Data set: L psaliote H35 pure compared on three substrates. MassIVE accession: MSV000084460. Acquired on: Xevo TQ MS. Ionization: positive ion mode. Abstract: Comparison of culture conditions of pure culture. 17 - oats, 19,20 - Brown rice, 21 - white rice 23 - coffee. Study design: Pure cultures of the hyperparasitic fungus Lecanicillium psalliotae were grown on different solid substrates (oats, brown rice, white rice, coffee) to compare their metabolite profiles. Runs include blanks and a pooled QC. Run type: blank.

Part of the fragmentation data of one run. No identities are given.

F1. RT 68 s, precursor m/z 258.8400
133.0086	220
134.9161	213
142.9045	243
148.9322	214
155.0724	261
156.0093	211
159.0184	206
173.9668	1000
174.0149	369
176.9283	575
189.8638	469
199.0689	280
217.9553	638
220.9964	206

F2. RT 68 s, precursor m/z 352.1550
127.9952	718
166.8842	409
177.0490	392
180.8565	380
194.0769	1000
254.0079	537
254.8666	464
266.9973	424
267.0700	528
309.9619	545
310.1500	516
311.9105	656
328.1948	405
332.2129	355

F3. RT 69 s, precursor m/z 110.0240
54.4571	570
55.9201	504
61.5893	570
68.0963	593
69.8463	511
75.1450	615
77.3679	600
78.2053	541
86.3842	822
97.6752	629
102.8449	1000

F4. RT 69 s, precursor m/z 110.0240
110.0682	1000

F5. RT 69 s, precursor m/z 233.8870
146.9789	380
150.9657	322
163.1434	313
164.9879	282
179.0953	428
192.9778	695
193.9374	299
194.9548	930
195.0872	1000
195.9079	692
195.9278	351
196.0848	572
196.9487	258
218.1364	416

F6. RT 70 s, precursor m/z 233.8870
93.0699	275
105.9597	304
145.0176	338
151.9180	288
151.9790	240
159.0794	311
189.0374	300
193.9281	315
194.1063	265
194.9551	574
195.0858	1000
195.9288	740
196.0127	232
218.1477	309

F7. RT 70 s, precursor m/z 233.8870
138.0612	380
145.0182	357
146.9773	419
148.9889	285
150.9618	296
166.9595	265
189.0451	351
193.0041	336
193.9405	310
194.9489	921
194.9711	281
195.0878	1000
196.9026	417
218.1087	370

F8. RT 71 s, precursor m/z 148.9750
67.0584	105
68.9635	57
70.9405	105
78.9936	54
88.9729	642
88.9843	178
93.0347	566
108.0675	86
108.8736	63
111.9713	133
121.0257	1000
121.0794	162
130.0088	187
134.0601	236

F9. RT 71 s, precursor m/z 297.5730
171.1193	100
172.8598	80
173.8677	292
212.8980	88
215.9454	81
217.8618	83
218.8692	99
254.9627	92
255.0626	95
256.2587	202
260.8857	82
281.0496	1000
282.0481	302
283.0512	104

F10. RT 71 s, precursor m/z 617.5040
215.1858	655
286.9277	426
333.1564	493
334.1597	696
405.2816	466
426.6985	568
475.9033	426
493.0472	608
525.4738	540
529.0245	1000
572.1306	473
585.2388	547
599.5140	852
601.5004	919

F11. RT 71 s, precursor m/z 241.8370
115.0227	842
135.1128	550
144.9647	595
149.1338	676
157.0150	899
157.9697	1000
175.1477	688
183.9341	741
188.0721	618
199.0130	663
199.1103	899
200.9706	932
204.9475	573
223.1053	741

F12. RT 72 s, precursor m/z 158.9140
91.0571	536
97.9698	1000
105.0669	696
105.0758	305
111.9802	620
117.9651	152
120.9701	465
121.9682	501
124.8898	382
130.0654	441
134.1011	632
141.9520	176
144.0973	237

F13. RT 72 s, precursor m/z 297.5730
161.0975	156
168.9992	241
172.8576	250
173.8650	351
183.0345	155
183.1150	198
197.0835	195
214.9209	191
217.8575	378
228.8866	146
255.0793	198
267.9936	146
281.0533	1000
283.0538	237

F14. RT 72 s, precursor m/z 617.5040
213.1415	215
317.1210	106
425.3829	113
428.0879	93
436.8671	123
443.2805	156
457.7178	147
461.3907	142
472.1808	132
504.5134	118
533.4543	105
575.8748	93
577.4143	99
617.5126	1000

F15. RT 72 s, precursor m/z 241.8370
116.9758	507
147.1110	580
155.9624	806
161.1377	471
183.9326	1000
185.9686	659
199.9333	449
200.0008	681
200.0949	667
201.1227	516
201.9316	471
201.9582	457
203.1020	811
225.0298	645

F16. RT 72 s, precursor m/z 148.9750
78.9962	134
79.0173	137
79.9541	250
88.9851	142
89.9374	80
105.0335	148
108.0540	157
110.9721	88
111.9859	114
121.0303	1000
122.0298	82
129.9504	103
130.0089	85
134.0645	114

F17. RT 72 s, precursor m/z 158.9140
97.9677	561
106.9849	734
106.9963	614
115.0516	361
118.0306	841
131.0878	441
141.0127	267
141.9602	374
142.9079	280
143.0017	628
143.0712	476
143.0832	1000
143.0975	397
145.0754	775

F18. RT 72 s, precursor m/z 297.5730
173.8708	132
190.8692	100
196.0077	100
198.8870	107
199.8800	96
214.9117	145
216.0738	95
218.0297	95
256.2611	166
256.9311	157
266.9989	197
281.0556	1000
282.0474	239
283.0525	231

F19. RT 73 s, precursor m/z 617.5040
95.0831	647
121.1031	823
194.0765	833
323.2166	774
365.7899	794
393.3836	1000
416.7244	637
450.1823	735
452.7121	784
459.6867	853
498.7253	657
525.4644	706
577.4111	847
599.5135	637

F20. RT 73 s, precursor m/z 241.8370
79.0518	627
128.9575	795
149.1303	559
157.8737	733
159.0288	813
163.0865	1000
175.1457	770
181.9768	671
183.9371	766
185.0749	739
201.0916	786
201.1031	798
203.0815	556
204.9781	540

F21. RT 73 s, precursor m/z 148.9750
78.9951	564
88.9805	559
93.0272	673
97.0133	364
97.9562	157
107.0512	548
108.0580	390
111.9690	364
120.8352	242
121.0263	1000
122.0291	780
125.9956	258
133.0500	148
135.0665	242

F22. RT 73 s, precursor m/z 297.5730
168.8688	181
173.8690	231
190.1079	154
204.8656	165
215.8846	196
217.8549	178
231.1126	171
233.8978	190
253.2027	284
256.2589	159
258.0536	264
267.0028	250
281.0532	1000
283.0536	261

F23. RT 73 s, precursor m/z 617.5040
317.2436	132
321.1450	116
326.2775	236
399.3840	232
431.7712	130
440.1401	127
469.0057	153
475.6920	136
490.3829	152
514.5044	121
529.0266	150
536.2092	152
577.4233	148
617.5100	1000

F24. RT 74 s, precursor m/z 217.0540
68.9382	122
77.0397	140
90.8712	246
132.9348	136
136.9797	162
141.0126	227
155.0311	121
159.1187	121
174.9351	129
177.1534	132
179.0846	150
183.9365	308
199.9169	181
201.0449	1000

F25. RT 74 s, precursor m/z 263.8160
133.9182	836
139.9512	464
151.9196	315
179.9960	332
180.8628	484
181.9122	610
190.0953	293
196.8596	300
222.1064	516
222.1179	293
223.0686	419
223.9049	1000
226.0266	448
248.1493	290

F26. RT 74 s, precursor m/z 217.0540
96.0550	203
106.0753	215
133.9252	604
141.0100	344
159.0206	318
160.9807	277
165.9325	318
175.9763	203
177.1633	254
178.1630	220
183.9311	666
201.0453	1000
202.0493	277
205.0849	210

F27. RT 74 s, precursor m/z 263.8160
133.9130	154
136.9017	198
151.9203	1000
153.0686	154
165.9052	592
179.9129	164
180.9999	188
183.0075	154
211.1479	158
221.9966	155
223.0389	242
223.9041	238
223.9160	178
243.9583	184

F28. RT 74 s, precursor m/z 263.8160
93.0731	445
121.0984	338
133.9136	790
151.9243	529
153.0512	599
153.0727	362
159.9960	370
178.9076	463
180.9061	479
192.9761	677
194.9074	409
205.8994	377
226.0102	1000
226.8703	595

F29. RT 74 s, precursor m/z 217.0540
77.0347	226
92.9014	398
133.9261	481
135.9223	389
141.0089	1000
142.9058	293
144.9202	241
173.0848	316
177.1575	210
179.0918	238
190.1246	369
201.0375	465
201.0483	695
205.1186	308

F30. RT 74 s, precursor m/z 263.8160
139.1040	366
151.9201	418
151.9312	343
182.9733	497
183.9121	468
186.9115	384
205.1904	486
222.9805	453
223.9099	1000
224.0417	448
225.9053	335
226.0114	381
226.8755	377
227.0326	475

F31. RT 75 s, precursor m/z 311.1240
156.8901	626
171.0059	405
182.9557	401
184.0057	381
189.0731	602
213.8613	389
230.8873	435
233.0889	442
252.9550	553
261.0599	458
271.1987	397
272.1809	704
273.0031	1000
273.0172	414

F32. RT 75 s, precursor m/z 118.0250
61.0111	1000
93.0399	902
104.0588	505

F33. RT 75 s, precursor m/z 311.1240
168.8687	558
201.8773	509
227.0065	509
227.0267	464
227.9972	850
229.8690	987
229.9227	423
230.8876	801
254.1047	429
269.0835	726
271.2617	828
273.0121	1000
273.0993	535
274.8677	633

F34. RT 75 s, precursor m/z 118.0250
90.0329	833
98.9894	1000
102.0177	470
115.0566	909

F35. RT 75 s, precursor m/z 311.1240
137.9642	304
174.8925	325
182.0023	598
199.9733	288
223.0982	267
227.0016	466
230.8907	712
233.8938	570
267.0812	328
267.1728	270
271.2626	1000
271.8066	276
272.0189	294
273.0024	503

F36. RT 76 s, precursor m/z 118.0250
90.0530	238
91.0520	421
93.0686	1000
102.0132	857
116.0611	183

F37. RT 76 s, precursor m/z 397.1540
250.1098	349
272.7977	450
290.9651	1000
311.0916	494
313.1049	705
313.1706	345
314.8094	324
332.1744	450
334.0160	479
335.0228	334
355.0711	340
356.1329	324
357.2139	432
358.9791	317

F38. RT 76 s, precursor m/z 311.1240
145.9295	472
159.0022	523
183.8622	726
212.0486	513
212.8697	492
227.0049	909
229.0356	579
232.8903	541
235.9116	472
250.9018	528
269.0840	660
271.0862	527
271.2654	1000
271.9992	494

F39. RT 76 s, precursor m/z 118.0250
58.0635	708
60.9887	534
61.0137	361
91.0403	1000
91.0481	621
104.0167	174

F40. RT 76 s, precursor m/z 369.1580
181.9438	216
213.8686	249
234.0792	218
238.0851	236
239.7586	202
239.7896	207
253.8294	213
266.9894	429
267.0038	244
286.9832	200
331.1635	290
337.8964	244
348.0858	392
355.0715	1000

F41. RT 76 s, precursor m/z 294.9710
102.0434	376
173.8681	442
180.8748	663
183.1265	427
211.0316	397
213.8909	659
213.9438	415
226.8684	638
254.8691	415
256.2639	442
265.0131	314
277.2158	317
279.1767	337
281.0469	1000

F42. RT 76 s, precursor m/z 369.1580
73.0519	75
138.0621	68
265.8647	73
266.9998	482
268.0017	134
270.8203	81
271.9330	93
286.9793	77
331.1645	171
332.1721	83
342.9129	69
355.0687	1000
355.0963	97
356.0686	94

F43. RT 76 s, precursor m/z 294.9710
109.1077	428
170.9221	292
173.8661	651
216.8665	286
217.8580	550
224.8743	379
226.8809	784
237.1313	320
249.0460	645
254.0832	317
254.0952	420
255.0708	304
279.1709	292
281.0530	1000

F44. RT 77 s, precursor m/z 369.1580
165.1623	87
216.8730	105
237.8594	79
244.7922	117
266.9978	422
283.0962	99
285.0064	90
309.1804	89
323.0978	107
326.9625	136
327.0821	128
330.1619	107
331.1771	135
355.0680	1000

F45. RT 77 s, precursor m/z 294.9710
129.8770	235
179.8711	237
201.0473	257
207.9749	407
225.8717	401
226.8745	469
231.8792	322
238.9333	248
249.0377	459
254.0094	605
254.0845	236
255.0616	813
256.2625	613
281.0541	1000

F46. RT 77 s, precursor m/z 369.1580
170.9851	127
214.1300	109
239.9054	163
266.9999	1000
269.0008	168
270.8466	134
286.9829	146
289.8558	118
305.1354	129
312.0686	137
330.1718	162
331.1717	138
355.0779	530
357.0577	147

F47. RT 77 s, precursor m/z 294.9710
107.0813	480
150.9714	426
167.0451	399
182.8801	399
182.9147	496
201.0493	531
214.8743	414
217.8605	1000
226.8771	734
227.0977	418
249.0441	520
256.2678	547
281.0394	840
282.0458	604

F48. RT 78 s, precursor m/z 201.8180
97.9689	1000
113.9613	321
114.9686	247
115.9751	442
124.8945	227
136.0015	224
138.9611	232
141.9599	485
142.9084	725
145.0697	286
147.1228	370
160.9165	484
162.9986	278
163.0399	230

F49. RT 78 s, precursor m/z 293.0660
58.9781	355
86.8826	320
114.8914	355
152.8795	314
172.8634	344
211.0046	314
217.8631	371
226.8745	1000
229.9794	579
234.9203	407
252.8798	568
254.0898	557
255.0860	402
275.0301	609

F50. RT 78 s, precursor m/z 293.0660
167.0201	386
192.9662	592
192.9780	402
196.8895	480
217.8588	685
221.0221	962
226.8783	972
242.9606	534
253.0853	1000
254.0855	698
255.0605	764
271.9215	435
275.0341	390
293.0642	500

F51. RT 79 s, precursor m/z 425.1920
181.8675	569
201.8639	813
251.8871	391
296.1941	591
297.1407	890
297.9511	439
310.1545	526
334.0189	1000
337.1700	388
337.1852	853
349.9885	517
359.0313	561
382.1516	378
384.0185	409

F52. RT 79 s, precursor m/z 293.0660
104.9675	524
180.8688	581
191.1487	585
199.1128	568
202.0541	476
209.0462	419
217.8578	653
226.8679	744
226.8771	865
250.1025	1000
253.1500	411
255.0689	741
275.0240	511
277.2092	392

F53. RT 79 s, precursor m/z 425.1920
105.0716	456
205.0214	451
205.9678	476
277.7967	461
280.9940	618
284.8417	466
297.1496	443
327.3273	1000
335.0232	740
337.1808	871
337.2057	527
338.1819	521
368.9690	479
383.0401	745

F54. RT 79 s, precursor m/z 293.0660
161.9169	1000
180.8756	968
196.8638	502
201.0419	447
201.1694	519
213.0200	388
226.8708	608
230.8623	552
234.9516	439
238.8864	498
249.0377	629
254.0157	612
255.0663	403
275.1596	789

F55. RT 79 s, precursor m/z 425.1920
155.9875	344
228.0289	446
230.1204	412
296.8569	595
297.1572	644
311.0439	370
329.2477	370
334.0144	1000
335.9284	353
343.9395	344
348.0020	497
369.2453	522
387.1311	470
411.1647	416

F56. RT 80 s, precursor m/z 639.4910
135.0733	73
172.8118	112
203.2173	139
223.8418	61
233.7974	71
245.9035	104
253.0860	74
256.9001	76
382.2454	63
506.0793	123
509.4218	81
520.0404	65
624.7963	72
639.4929	1000

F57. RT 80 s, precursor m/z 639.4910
194.0827	243
249.0636	449
250.1623	139
285.1071	109
304.0854	137
317.8655	369
335.1651	145
363.7794	164
392.7977	124
396.9521	182
449.2144	105
488.2897	129
490.2673	155
639.4953	1000

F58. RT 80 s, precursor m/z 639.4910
211.0691	86
226.9447	92
300.9631	81
329.9723	79
338.8848	82
458.3474	131
472.6958	131
476.2340	72
479.3664	81
480.1139	105
511.1821	183
512.6913	91
607.0932	90
639.4973	1000

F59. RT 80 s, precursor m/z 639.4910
274.0675	103
285.1133	89
295.0155	138
313.9480	151
355.2608	100
470.1876	129
473.7947	106
473.9546	98
493.4126	137
534.1566	216
535.0959	96
546.0515	85
562.9673	129
639.4964	1000

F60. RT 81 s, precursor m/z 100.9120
54.1022	435
54.5135	468
69.2273	539
69.7600	631
77.7385	461
86.7120	681
87.3527	447
93.4916	724
93.7763	780
98.3780	1000

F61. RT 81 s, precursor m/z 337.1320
104.1376	407
189.9706	410
194.0819	318
209.9571	404
216.8222	349
237.2384	407
249.0039	1000
249.0386	400
251.0163	778
252.0294	508
253.9637	336
255.0269	492
295.0023	330
296.0114	511

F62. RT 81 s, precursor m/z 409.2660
123.9999	455
141.9678	398
155.9872	578
198.0322	634
224.0513	395
226.0657	584
240.0797	1000
253.0874	821
262.1705	612
268.1134	526
301.1349	416
325.1453	634
335.1596	563
352.1837	530

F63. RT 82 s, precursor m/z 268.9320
97.0965	484
123.1262	342
124.9977	240
160.0162	282
176.9576	558
184.8569	256
184.8651	274
208.9681	443
226.8728	718
227.0139	521
227.0373	435
228.9817	328
230.1090	282
231.1560	1000

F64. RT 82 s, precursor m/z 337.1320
199.8803	238
248.9768	232
249.0072	261
249.0247	243
251.0229	1000
254.0725	213
254.8631	316
256.8556	296
257.8527	488
277.9703	303
295.0157	242
297.1704	236
298.1424	267
299.1084	500

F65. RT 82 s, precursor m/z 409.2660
155.9872	799
169.9999	1000
211.0591	304
240.0791	483
247.2312	343
282.1228	376
284.9895	288
291.9810	317
303.2121	275
305.2367	340
310.1549	392
368.2330	900
371.2876	345
392.2056	286

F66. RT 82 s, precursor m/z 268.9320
113.0563	250
180.8694	429
182.8853	510
184.8611	528
186.0160	288
201.0697	563
210.0984	275
226.8868	470
227.0377	435
228.2311	304
229.1051	1000
229.2071	667
230.8684	874
230.9978	354

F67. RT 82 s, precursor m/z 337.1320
147.1191	154
160.9828	168
180.8690	163
193.1878	173
194.0816	169
226.8720	145
249.0148	146
251.0193	1000
252.0307	174
253.8510	146
254.8684	279
255.8606	196
258.8631	152
297.1204	219

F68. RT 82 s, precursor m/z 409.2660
127.9878	393
141.9710	419
184.0166	1000
212.0479	661
226.0635	958
229.1649	525
254.1005	505
280.2437	270
281.1858	450
284.8344	314
285.1797	415
314.6927	368
323.2230	516
328.1703	274

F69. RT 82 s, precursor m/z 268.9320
161.9537	540
180.8746	510
183.9297	1000
184.0058	519
184.8594	793
186.0145	471
199.8879	672
202.8777	476
211.0060	762
226.8720	666
229.1001	693
231.9150	878
236.8402	444
251.1439	720

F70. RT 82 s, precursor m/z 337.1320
194.0829	183
212.8423	253
215.8312	175
216.8284	175
249.0131	267
251.0254	1000
252.0284	172
255.0697	168
257.8463	167
276.9630	215
277.9817	172
284.9052	172
295.0088	375
297.1214	229

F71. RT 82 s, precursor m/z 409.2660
113.9727	366
155.9877	760
170.0086	678
184.0232	580
194.0791	456
226.0647	706
240.0827	393
268.1090	394
281.1186	504
301.1523	523
310.1519	460
328.1730	388
368.2411	1000
371.2531	569

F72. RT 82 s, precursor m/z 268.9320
102.0389	306
162.9607	380
166.0157	368
180.8689	517
183.9281	810
184.8637	604
196.0605	314
200.9857	417
227.0445	439
227.8773	376
229.0327	312
229.1073	1000
229.8556	781
243.1705	459

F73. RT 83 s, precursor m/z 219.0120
61.9160	437
95.9715	472
97.0616	461
141.0030	433
141.0163	461
142.9044	536
144.8737	661
159.0224	665
171.1247	553
175.0890	526
176.8804	444
179.1297	505
201.0455	1000
202.0485	502

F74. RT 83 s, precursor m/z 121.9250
121.0270	1000
121.0769	700
121.0968	679
121.1050	886
122.0986	702

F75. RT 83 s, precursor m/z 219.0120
109.1015	175
119.0384	192
135.0493	219
139.9656	409
141.0098	571
142.9085	225
160.9225	224
163.0439	179
178.9624	178
183.9360	219
201.0446	1000
202.0468	196
203.0654	156
207.0322	245

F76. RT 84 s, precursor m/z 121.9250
78.0367	1000
93.0378	184
102.0184	724

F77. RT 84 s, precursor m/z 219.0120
95.9729	249
135.0865	208
141.0107	556
158.9239	322
163.0395	154
163.0809	168
174.9920	218
177.1560	345
178.0035	270
179.1234	314
180.0014	324
201.0469	1000
202.0510	549
207.0285	187

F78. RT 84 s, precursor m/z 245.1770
137.9639	260
147.1180	437
164.0160	332
185.9016	251
188.8578	260
188.9063	1000
192.9745	260
204.9331	268
206.0388	316
210.9904	432
212.9585	339
220.2746	245
221.7756	260
238.7927	245

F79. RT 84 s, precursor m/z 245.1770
161.0964	332
161.1268	379
163.1443	376
186.9187	572
188.9043	932
189.9039	401
192.9809	614
202.9569	365
204.0131	469
204.9205	376
205.0268	339
206.9158	686
210.9920	1000
230.1140	343

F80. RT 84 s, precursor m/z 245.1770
93.9759	366
121.1033	901
141.9520	424
144.9211	420
161.0965	388
161.1266	544
186.9153	839
187.1194	384
188.9071	760
203.0977	705
206.9092	362
210.9908	1000
215.1823	393
229.1011	460

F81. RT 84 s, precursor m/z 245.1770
98.9559	189
137.9657	320
165.0213	204
166.9255	254
183.0419	267
184.9864	221
188.9074	461
189.1628	212
204.9241	396
206.9073	1000
210.9942	587
229.1098	292
238.8870	201
238.9203	232

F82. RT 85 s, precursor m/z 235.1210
145.0157	425
146.9743	902
163.9520	479
163.9820	281
175.9303	400
193.0301	357
193.9263	467
193.9390	330
194.9522	1000
194.9715	550
195.0904	448
195.9091	419
195.9301	753
203.0274	347

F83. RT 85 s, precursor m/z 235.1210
145.0117	378
150.9677	171
152.9076	240
155.9719	186
176.9366	155
183.1151	179
189.0220	236
189.0418	287
193.9301	674
194.9509	594
195.0879	1000
195.1227	173
195.9156	450
195.9352	177

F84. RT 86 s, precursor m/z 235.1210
87.8766	294
95.9684	255
133.9115	282
150.9604	424
175.9210	461
179.1094	391
192.9895	279
193.9301	716
194.9549	1000
195.0836	650
195.0952	481
195.9116	364
195.9303	635
219.1553	245

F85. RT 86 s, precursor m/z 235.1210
110.9557	476
146.9684	407
150.9649	354
151.9212	368
152.9106	481
175.9250	433
193.9258	719
193.9386	498
194.9567	946
195.0878	1000
195.9097	928
195.9296	316
197.9229	564
219.0510	572

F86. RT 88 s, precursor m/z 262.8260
67.9692	484
100.9027	463
104.0460	433
133.9077	526
135.1169	637
143.0866	480
151.9244	1000
180.9968	650
203.2453	556
205.9053	441
220.9366	467
221.9883	545
223.9001	975
261.2421	459

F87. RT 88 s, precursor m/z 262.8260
137.9126	370
137.9599	518
151.9188	752
151.9294	451
165.9066	355
179.9182	393
180.9929	461
182.9075	597
183.0294	653
222.0271	430
223.0662	773
223.9095	1000
223.9861	375
247.2439	407

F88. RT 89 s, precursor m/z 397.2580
69.0667	593
113.9820	508
115.1185	1000
148.8508	610
158.1755	627
226.9902	915
228.1303	587
240.0784	717
253.2592	627
266.8404	565
289.3353	864
342.1235	491
378.3177	717
391.3264	525

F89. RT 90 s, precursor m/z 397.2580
111.0517	406
137.9628	415
173.1396	480
236.8353	572
253.0786	389
286.1615	484
292.8224	572
295.0006	384
312.1703	1000
314.9416	393
340.9883	677
341.1852	620
357.1610	458
358.1103	424

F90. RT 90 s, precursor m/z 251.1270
55.0852	558
61.0697	782
118.0857	936
118.9149	676
119.8358	521
137.9646	1000
147.1141	883
157.1025	761
171.1281	717
192.9819	484
193.9685	798
236.0790	612
236.1552	537
251.1261	535

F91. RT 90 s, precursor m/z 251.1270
96.9380	442
135.0063	825
139.9898	479
160.1209	468
160.9857	1000
167.9161	711
180.0841	805
183.9302	521
194.8815	505
195.1163	658
211.9813	468
212.9734	608
213.9318	458
220.1019	437
